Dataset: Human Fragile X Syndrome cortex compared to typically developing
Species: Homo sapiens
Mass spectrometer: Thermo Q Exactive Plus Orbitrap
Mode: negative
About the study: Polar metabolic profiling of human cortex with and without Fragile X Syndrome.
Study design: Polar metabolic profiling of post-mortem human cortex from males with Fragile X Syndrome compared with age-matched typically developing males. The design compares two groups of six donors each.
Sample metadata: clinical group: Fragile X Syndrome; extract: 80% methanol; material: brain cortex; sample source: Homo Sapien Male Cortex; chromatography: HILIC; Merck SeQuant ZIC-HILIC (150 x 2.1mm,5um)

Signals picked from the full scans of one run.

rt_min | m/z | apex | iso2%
12.67 | 364.026 | 1.1e5 | -
12.67 | 96.976 | 9.2e4 | -
12.67 | 185.090 | 5.5e4 | -
12.67 | 302.070 | 5.4e4 | -
12.67 | 488.138 | 4.5e4 | -
12.67 | 111.027 | 4.4e4 | -
12.67 | 149.060 | 3.4e4 | -
12.67 | 129.038 | 3.2e4 | -
12.67 | 336.899 | 3.5e4 | -
12.69 | 102.055 | 3.5e5 | -
12.69 | 483.987 | 3.4e4 | -
12.69 | 114.018 | 3.4e4 | -
12.72 | 148.051 | 6.8e4 | -
12.72 | 157.051 | 4.4e4 | -
12.72 | 95.024 | 3.4e4 | -
12.72 | 107.024 | 3.1e4 | -
12.72 | 265.057 | 7.5e4 | -
12.74 | 209.009 | 1.4e5 | -
12.74 | 165.018 | 1.3e5 | -
12.77 | 83.024 | 1.2e5 | -
12.77 | 122.035 | 9.3e4 | -
12.77 | 203.088 | 7.4e4 | -
12.79 | 319.064 | 1.8e5 | -
12.82 | 411.090 | 4.8e4 | -
12.82 | 313.186 | 1.3e5 | -
12.86 | 107.035 | 2.5e5 | -
12.86 | 145.051 | 8.9e4 | -
12.86 | 131.035 | 6.3e4 | -
12.86 | 136.051 | 4.9e4 | -
12.86 | 133.051 | 4.8e4 | -
12.86 | 158.943 | 4.4e4 | -
12.86 | 313.931 | 4.2e4 | -
12.86 | 246.930 | 3.8e4 | -
12.86 | 139.006 | 3.3e4 | -
12.86 | 175.062 | 3.1e4 | -
12.89 | 90.970 | 1.4e5 | -
12.89 | 208.934 | 8.0e4 | -
12.89 | 176.941 | 5.9e4 | -
12.91 | 162.959 | 5.1e4 | -
12.91 | 118.950 | 3.9e4 | -
12.91 | 210.931 | 3.8e4 | -
12.91 | 188.939 | 3.2e4 | -
12.94 | 194.939 | 4.1e4 | -
12.94 | 204.913 | 3.8e4 | -
12.96 | 224.916 | 3.5e4 | -
12.99 | 74.992 | 1.8e5 | -
12.99 | 94.992 | 1.1e5 | -
12.99 | 180.957 | 7.1e4 | -
12.99 | 235.953 | 3.6e4 | -
13.01 | 116.070 | 2.5e5 | -
13.03 | 186.114 | 3.7e4 | -
13.06 | 115.075 | 2.3e5 | -
13.06 | 143.107 | 2.2e5 | -
13.06 | 129.091 | 1.7e5 | -
13.06 | 131.034 | 6.4e4 | -
13.06 | 189.077 | 4.0e4 | -
13.08 | 341.192 | 3.9e4 | -
13.08 | 132.011 | 3.1e4 | -
13.11 | 315.045 | 4.2e4 | -
13.13 | 301.051 | 5.4e4 | -
13.13 | 371.041 | 3.2e4 | -
13.13 | 347.070 | 3.2e4 | -
13.15 | 173.095 | 4.5e4 | -
13.18 | 178.059 | 2.9e5 | -
13.18 | 173.957 | 2.3e5 | -
13.18 | 238.128 | 4.8e4 | -
13.20 | 253.077 | 8.9e4 | -
13.20 | 211.060 | 5.4e4 | -
13.20 | 391.168 | 5.4e4 | -
13.20 | 384.193 | 4.0e4 | -
13.20 | 239.115 | 3.6e4 | -
13.20 | 565.294 | 3.5e4 | -
13.21 | 391.180 | 8.3e4 | -
13.23 | 156.077 | 2.6e5 | -
13.23 | 213.084 | 1.2e5 | -
13.23 | 174.101 | 1.1e5 | -
13.23 | 229.062 | 5.5e4 | -
13.23 | 271.082 | 4.5e4 | -
13.23 | 89.026 | 3.1e4 | -
13.25 | 116.070 | 2.6e5 | -
13.25 | 115.075 | 2.6e5 | -
13.25 | 107.035 | 2.3e5 | -
13.25 | 347.216 | 9.8e4 | -
13.25 | 521.328 | 7.6e4 | 3
13.25 | 122.035 | 5.7e4 | -
13.25 | 162.958 | 4.8e4 | -
13.28 | 154.061 | 1.4e5 | -
13.28 | 293.063 | 1.4e5 | -
13.28 | 235.079 | 1.1e5 | -
13.28 | 96.976 | 9.2e4 | -
13.30 | 121.028 | 2.8e5 | -
13.30 | 143.107 | 2.4e5 | -
13.30 | 196.057 | 4.9e4 | -
13.30 | 118.050 | 3.7e4 | -
13.32 | 155.946 | 1.3e5 | -
13.35 | 233.924 | 6.6e4 | -
13.35 | 174.961 | 4.0e4 | -
13.37 | 109.040 | 3.0e5 | -
13.37 | 132.056 | 2.0e5 | -
13.37 | 83.024 | 1.8e5 | -
13.37 | 145.051 | 1.8e5 | -
13.37 | 148.051 | 1.4e5 | -
13.37 | 121.040 | 1.3e5 | -
13.37 | 91.029 | 1.2e5 | -
13.37 | 163.061 | 1.0e5 | -
13.37 | 92.024 | 1.0e5 | -
13.37 | 131.035 | 1.0e5 | -
13.37 | 157.051 | 9.6e4 | -
13.37 | 121.051 | 9.1e4 | -
13.37 | 259.160 | 8.9e4 | -
13.37 | 120.056 | 8.8e4 | -
13.37 | 118.040 | 8.2e4 | -
13.37 | 130.040 | 8.2e4 | -
13.37 | 133.051 | 7.5e4 | -
13.37 | 147.067 | 6.4e4 | -
13.37 | 81.044 | 6.1e4 | -
13.37 | 175.062 | 6.1e4 | -
13.37 | 110.035 | 5.8e4 | -
13.37 | 95.024 | 5.8e4 | -
13.37 | 150.066 | 5.6e4 | -
13.37 | 186.078 | 5.5e4 | -
13.37 | 93.008 | 5.2e4 | -
13.37 | 125.034 | 5.0e4 | -
13.37 | 160.051 | 4.2e4 | -
13.37 | 187.061 | 4.2e4 | -
13.37 | 177.077 | 3.9e4 | -
13.37 | 119.024 | 3.8e4 | -
13.37 | 166.061 | 3.3e4 | -
13.37 | 198.078 | 3.2e4 | -
13.40 | 133.086 | 3.2e4 | -
13.40 | 97.039 | 3.2e4 | -
13.42 | 232.925 | 3.5e5 | -
13.42 | 174.954 | 1.5e5 | -
13.44 | 234.921 | 4.7e4 | -
13.47 | 78.958 | 2.5e5 | -
13.47 | 221.154 | 3.8e4 | -
13.47 | 164.115 | 3.1e4 | -
13.57 | 292.892 | 7.6e4 | -
13.57 | 148.951 | 3.8e4 | -
13.57 | 235.953 | 3.6e4 | -
13.59 | 143.107 | 2.3e5 | -
13.59 | 148.051 | 1.4e5 | -
13.59 | 131.035 | 1.4e5 | -
13.59 | 136.051 | 1.2e5 | -
13.59 | 134.035 | 1.1e5 | -
13.59 | 130.040 | 1.0e5 | -
13.59 | 171.067 | 9.2e4 | -
13.59 | 175.062 | 7.0e4 | -
13.59 | 147.067 | 6.8e4 | -
13.59 | 107.024 | 5.7e4 | -
13.59 | 124.051 | 5.6e4 | -
13.59 | 187.062 | 5.5e4 | -
13.59 | 216.089 | 4.1e4 | -
13.59 | 146.071 | 4.1e4 | -
13.59 | 173.046 | 3.5e4 | -
13.61 | 94.992 | 1.3e5 | -
13.61 | 201.077 | 3.6e4 | -
13.61 | 198.078 | 3.5e4 | -
13.64 | 435.045 | 7.2e4 | -
13.66 | 121.028 | 2.5e5 | -
13.66 | 132.056 | 2.2e5 | -
13.66 | 122.035 | 1.3e5 | -
13.66 | 157.051 | 9.6e4 | -
13.66 | 89.026 | 3.5e4 | -
13.69 | 166.053 | 3.2e5 | -
13.69 | 83.024 | 1.8e5 | -
13.69 | 145.051 | 1.7e5 | -
13.69 | 121.051 | 1.1e5 | -
13.69 | 118.040 | 1.1e5 | -
13.69 | 92.024 | 1.0e5 | -
13.69 | 131.035 | 7.8e4 | -
13.69 | 110.035 | 5.4e4 | -
13.69 | 112.039 | 4.1e4 | -
13.69 | 209.009 | 3.7e4 | -
13.71 | 89.020 | 3.3e4 | -
13.74 | 116.070 | 2.9e5 | -
13.74 | 116.927 | 1.5e5 | -
13.76 | 313.931 | 5.1e4 | -
13.76 | 187.119 | 4.0e4 | -
13.78 | 90.970 | 1.7e5 | -
13.86 | 116.071 | 2.4e5 | -
13.86 | 121.040 | 1.4e5 | -
13.86 | 122.035 | 9.9e4 | -
13.86 | 163.062 | 9.6e4 | -
13.86 | 120.056 | 9.5e4 | -
13.86 | 133.051 | 7.0e4 | -
13.86 | 162.066 | 5.8e4 | -
13.86 | 107.043 | 5.6e4 | -
13.86 | 137.035 | 5.2e4 | -
13.86 | 187.062 | 5.1e4 | -
13.86 | 119.024 | 5.1e4 | -
13.86 | 310.902 | 4.4e4 | -
13.86 | 149.046 | 4.4e4 | -
13.86 | 116.024 | 4.2e4 | -
13.86 | 172.062 | 4.0e4 | -
13.86 | 144.056 | 3.9e4 | -
13.86 | 93.008 | 3.6e4 | -
13.86 | 201.077 | 3.6e4 | -
13.86 | 177.077 | 3.6e4 | -
13.86 | 164.046 | 3.3e4 | -
13.88 | 140.965 | 1.1e5 | -
13.88 | 162.960 | 1.0e5 | -
13.88 | 157.051 | 6.6e4 | -
13.91 | 74.992 | 1.8e5 | -
13.91 | 303.204 | 4.6e4 | -
13.91 | 286.912 | 4.2e4 | -
13.93 | 131.035 | 8.1e4 | -
13.93 | 146.035 | 3.2e4 | -
14.00 | 131.035 | 7.0e4 | -
14.03 | 116.927 | 1.9e5 | -
14.05 | 166.053 | 3.2e5 | -
14.05 | 112.936 | 2.8e5 | -
14.05 | 78.958 | 2.4e5 | -
14.08 | 210.931 | 4.4e4 | -
14.10 | 135.030 | 3.7e4 | -
14.13 | 166.053 | 3.3e5 | -
14.13 | 128.034 | 3.1e5 | -
14.13 | 74.992 | 1.8e5 | -
14.15 | 131.035 | 8.2e4 | -
14.15 | 89.026 | 3.1e4 | -
14.15 | 138.940 | 3.1e4 | -
14.17 | 107.035 | 2.8e5 | -
14.17 | 132.056 | 1.9e5 | -
14.17 | 122.035 | 1.0e5 | -
14.17 | 118.040 | 8.1e4 | -
14.17 | 157.051 | 7.1e4 | -
14.17 | 92.024 | 7.0e4 | -
14.17 | 105.045 | 6.6e4 | -
14.17 | 175.062 | 5.6e4 | -
14.17 | 107.024 | 5.5e4 | -
14.17 | 147.067 | 5.3e4 | -
14.17 | 133.051 | 5.0e4 | -
14.17 | 187.062 | 5.0e4 | -
14.17 | 95.024 | 4.4e4 | -
14.17 | 162.066 | 4.3e4 | -
14.17 | 149.046 | 4.1e4 | -
14.17 | 93.008 | 4.0e4 | -
14.17 | 202.073 | 4.0e4 | -
14.17 | 160.051 | 3.8e4 | -
14.17 | 94.029 | 3.6e4 | -
14.17 | 172.062 | 3.6e4 | -
14.17 | 133.040 | 3.4e4 | -
14.17 | 119.024 | 3.3e4 | -
14.17 | 146.071 | 3.2e4 | -
14.17 | 198.078 | 3.2e4 | -
14.17 | 135.030 | 3.1e4 | -
14.20 | 107.043 | 5.2e4 | -
14.20 | 110.035 | 4.1e4 | -
14.20 | 177.077 | 3.7e4 | -
14.22 | 94.992 | 1.5e5 | -
14.22 | 208.934 | 9.0e4 | -
14.27 | 121.028 | 2.6e5 | -
14.27 | 131.035 | 7.1e4 | -
14.27 | 201.077 | 3.5e4 | -
14.32 | 122.966 | 8.2e4 | -
14.34 | 74.992 | 1.8e5 | -
14.42 | 136.050 | 7.3e4 | -
14.44 | 107.035 | 3.0e5 | -
14.44 | 90.970 | 1.7e5 | -
14.44 | 131.035 | 7.3e4 | -
14.44 | 157.051 | 5.9e4 | -
14.44 | 118.040 | 5.7e4 | -
14.44 | 133.051 | 5.6e4 | -
14.44 | 124.050 | 3.7e4 | -
14.52 | 254.982 | 1.2e5 | -
14.54 | 128.034 | 2.9e5 | -
14.54 | 143.107 | 2.3e5 | -
14.54 | 145.051 | 1.6e5 | -
14.54 | 131.035 | 8.7e4 | -
14.56 | 96.976 | 8.5e4 | -
14.64 | 155.107 | 3.1e4 | -
14.66 | 121.040 | 1.6e5 | -
14.66 | 131.035 | 1.5e5 | -
14.66 | 157.051 | 1.1e5 | -
14.66 | 118.040 | 8.2e4 | -
14.66 | 105.045 | 7.4e4 | -
14.66 | 189.077 | 4.7e4 | -
14.66 | 93.008 | 4.5e4 | -
14.66 | 146.035 | 4.4e4 | -
14.66 | 202.073 | 3.8e4 | -
14.66 | 152.046 | 3.6e4 | -
14.66 | 146.071 | 3.4e4 | -
14.66 | 201.077 | 3.4e4 | -
14.66 | 198.078 | 3.4e4 | -
14.66 | 133.040 | 3.3e4 | -
14.66 | 216.089 | 3.2e4 | -
14.69 | 109.040 | 2.2e5 | -
14.69 | 145.051 | 1.7e5 | -
14.69 | 91.029 | 1.1e5 | -
14.69 | 136.051 | 1.1e5 | -
14.69 | 122.035 | 9.9e4 | -
14.69 | 163.062 | 9.8e4 | -
14.69 | 134.035 | 9.4e4 | -
14.69 | 130.040 | 9.3e4 | -
14.69 | 121.051 | 9.3e4 | -
14.69 | 133.051 | 8.6e4 | -
14.69 | 162.066 | 5.9e4 | -
14.69 | 144.056 | 5.5e4 | -
14.69 | 147.067 | 5.1e4 | -
14.69 | 186.078 | 4.6e4 | -
14.69 | 119.024 | 4.5e4 | -
14.69 | 172.062 | 4.5e4 | -
14.69 | 110.035 | 4.4e4 | -
14.69 | 124.051 | 4.2e4 | -
14.69 | 160.051 | 4.2e4 | -
14.69 | 173.046 | 4.0e4 | -
14.69 | 149.046 | 4.0e4 | -
14.69 | 184.062 | 3.5e4 | -
14.69 | 114.018 | 3.1e4 | -
14.71 | 89.020 | 3.2e4 | -
14.73 | 128.034 | 2.2e5 | -
14.73 | 132.056 | 1.8e5 | -
14.73 | 120.056 | 9.2e4 | -
14.73 | 92.024 | 6.9e4 | -
14.73 | 107.024 | 6.5e4 | -
14.73 | 150.066 | 6.4e4 | -
14.73 | 175.062 | 6.0e4 | -
14.73 | 187.062 | 4.3e4 | -
14.76 | 74.992 | 1.9e5 | -
14.83 | 162.960 | 1.1e5 | -
14.90 | 148.050 | 7.3e4 | -
14.93 | 116.071 | 2.3e5 | -
14.95 | 117.928 | 1.2e5 | -
15.00 | 145.051 | 2.1e5 | -
15.00 | 122.035 | 1.5e5 | -
15.00 | 131.035 | 1.4e5 | -
15.00 | 162.066 | 7.5e4 | -
15.00 | 189.078 | 6.4e4 | -
15.00 | 139.050 | 3.1e4 | -
15.03 | 94.992 | 1.9e5 | -
15.05 | 317.220 | 3.2e4 | -
15.08 | 149.046 | 5.3e4 | -
15.10 | 88.039 | 3.3e5 | -
15.10 | 121.028 | 2.8e5 | -
15.10 | 116.071 | 2.6e5 | -
15.10 | 128.034 | 2.4e5 | -
15.17 | 90.970 | 1.8e5 | -
15.17 | 107.036 | 1.1e5 | -
15.20 | 74.992 | 2.0e5 | -
15.20 | 131.035 | 1.5e5 | -
15.20 | 93.008 | 5.1e4 | -
15.20 | 202.073 | 4.9e4 | -
15.20 | 146.035 | 4.2e4 | -
15.20 | 164.046 | 4.0e4 | -
15.20 | 214.073 | 3.4e4 | -
15.22 | 133.051 | 9.0e4 | -
15.22 | 172.062 | 5.4e4 | -
15.22 | 119.024 | 4.4e4 | -
15.22 | 177.077 | 3.9e4 | -
15.27 | 123.901 | 8.1e4 | -
15.32 | 116.071 | 2.4e5 | -
15.32 | 78.958 | 1.7e5 | -
15.32 | 148.043 | 3.4e4 | -
15.34 | 88.039 | 3.3e5 | -
15.34 | 128.034 | 2.4e5 | -
15.34 | 123.044 | 1.7e5 | -
15.37 | 143.107 | 2.4e5 | -
15.37 | 124.050 | 6.5e4 | -
15.39 | 109.040 | 3.1e5 | -
15.39 | 83.024 | 2.0e5 | -
15.39 | 148.051 | 1.6e5 | -
15.39 | 163.062 | 1.3e5 | -
15.39 | 91.029 | 1.3e5 | -
15.39 | 121.051 | 1.1e5 | -
15.39 | 171.067 | 1.0e5 | -
15.39 | 92.024 | 8.8e4 | -
15.39 | 150.066 | 6.5e4 | -
15.39 | 95.024 | 5.9e4 | -
15.39 | 133.040 | 5.7e4 | -
15.39 | 189.077 | 5.6e4 | -
15.39 | 93.008 | 5.4e4 | -
15.39 | 110.035 | 5.1e4 | -
15.39 | 173.046 | 4.9e4 | -
15.39 | 99.019 | 4.5e4 | -
15.39 | 146.035 | 4.5e4 | -
15.39 | 164.046 | 4.2e4 | -
15.39 | 97.039 | 4.0e4 | -
15.39 | 135.030 | 3.4e4 | -
15.39 | 174.066 | 3.3e4 | -
15.39 | 116.024 | 3.2e4 | -
15.42 | 125.035 | 5.3e4 | -
15.42 | 107.933 | 3.6e4 | -
15.44 | 166.053 | 3.4e5 | -
15.47 | 132.056 | 2.8e5 | -
15.47 | 94.992 | 2.4e5 | -
15.47 | 116.071 | 2.2e5 | -
15.47 | 145.051 | 1.9e5 | -
15.47 | 122.035 | 1.6e5 | -
15.47 | 131.035 | 1.6e5 | -
15.47 | 134.035 | 1.4e5 | -
15.47 | 118.040 | 1.4e5 | -
15.47 | 121.040 | 1.4e5 | -
15.47 | 136.051 | 1.3e5 | -
15.47 | 157.051 | 1.2e5 | -
15.47 | 120.056 | 1.2e5 | -
15.47 | 130.040 | 1.2e5 | -
15.47 | 133.051 | 1.1e5 | -
15.47 | 175.062 | 9.6e4 | -
15.47 | 105.045 | 9.6e4 | -
15.47 | 150.066 | 8.2e4 | -
